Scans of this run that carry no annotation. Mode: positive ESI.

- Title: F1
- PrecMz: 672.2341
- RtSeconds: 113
  184.073 217
  339.290 55
  443.256 116
  459.247 175
  480.311 90
  480.342 36
  482.361 728
  502.292 201
  502.324 140
  614.180 301
  618.007 50
  636.172 43
  636.390 999
  672.230 110
END

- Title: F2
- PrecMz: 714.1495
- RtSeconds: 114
  482.359 49
  498.148 36
  521.140 184
  594.170 99
  614.183 70
  626.156 40
  636.400 99
  638.157 96
  654.125 101
  656.171 999
  672.139 154
  698.180 360
  698.406 54
  714.151 223
END

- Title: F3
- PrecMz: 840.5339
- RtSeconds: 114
  557.163 62
  616.177 999
  810.204 267
  840.544 238
END

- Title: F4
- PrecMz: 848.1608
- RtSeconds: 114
  532.336 34
  557.165 32
  560.299 50
  616.176 803
  672.141 66
  810.207 268
  840.544 999
  848.156 795
END

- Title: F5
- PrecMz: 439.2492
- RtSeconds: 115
  217.018 999
  319.196 148
  337.171 43
  337.206 60
  411.048 130
  439.245 42
END

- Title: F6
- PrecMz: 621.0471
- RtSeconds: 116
  415.253 40
  560.171 47
  603.026 32
  614.179 75
  614.484 243
  619.186 349
  619.440 999
  621.039 46
END

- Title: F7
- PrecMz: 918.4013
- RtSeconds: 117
  573.188 30
  594.169 33
  614.482 39
  616.173 29
  618.186 65
  619.189 85
  619.439 167
  620.442 29
  621.409 26
  635.183 105
  635.413 605
  638.158 202
  656.169 600
  918.400 999
END

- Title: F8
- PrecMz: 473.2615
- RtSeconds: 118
  184.856 81
  195.036 999
  237.091 37
  268.946 94
  279.097 61
  310.998 63
  329.009 260
  353.047 53
  371.054 764
  371.254 31
  473.266 488
END

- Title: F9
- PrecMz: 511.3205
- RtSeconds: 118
  104.108 155
  105.111 51
  184.074 999
  185.077 230
  327.292 37
  328.293 51
  492.348 47
  493.349 440
  509.748 54
END

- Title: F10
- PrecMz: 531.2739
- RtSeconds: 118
  184.073 201
  185.074 47
  327.286 45
  328.292 58
  457.290 363
  493.347 215
  511.358 999
  516.363 623
  531.277 73
END

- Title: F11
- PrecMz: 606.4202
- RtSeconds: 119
  184.072 124
  371.228 212
  412.047 37
  510.348 100
  511.284 72
  512.359 37
  548.371 728
  570.351 117
  570.458 785
  575.413 999
  591.321 70
  591.346 57
  591.387 589
  606.423 38
END

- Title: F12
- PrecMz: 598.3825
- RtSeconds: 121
  184.073 420
  327.201 332
  373.058 43
  435.247 59
  509.370 41
  509.405 111
  512.358 89
  526.431 999
  567.224 75
  567.244 120
  567.323 39
  567.458 438
  598.387 801
END

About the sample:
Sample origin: Mus musculus
Method: QTOF positive mode
Material: plasma
Treatment: western diet (maternal)
Time: 10.3 months of age
Study: Metabolomics Workbench ST000779 - GNPS - Lipidomics pilot project for mice exposure to bisphenol A and high fat diets
Tags: Metabolomics Workbench, ST000779, MS analysis
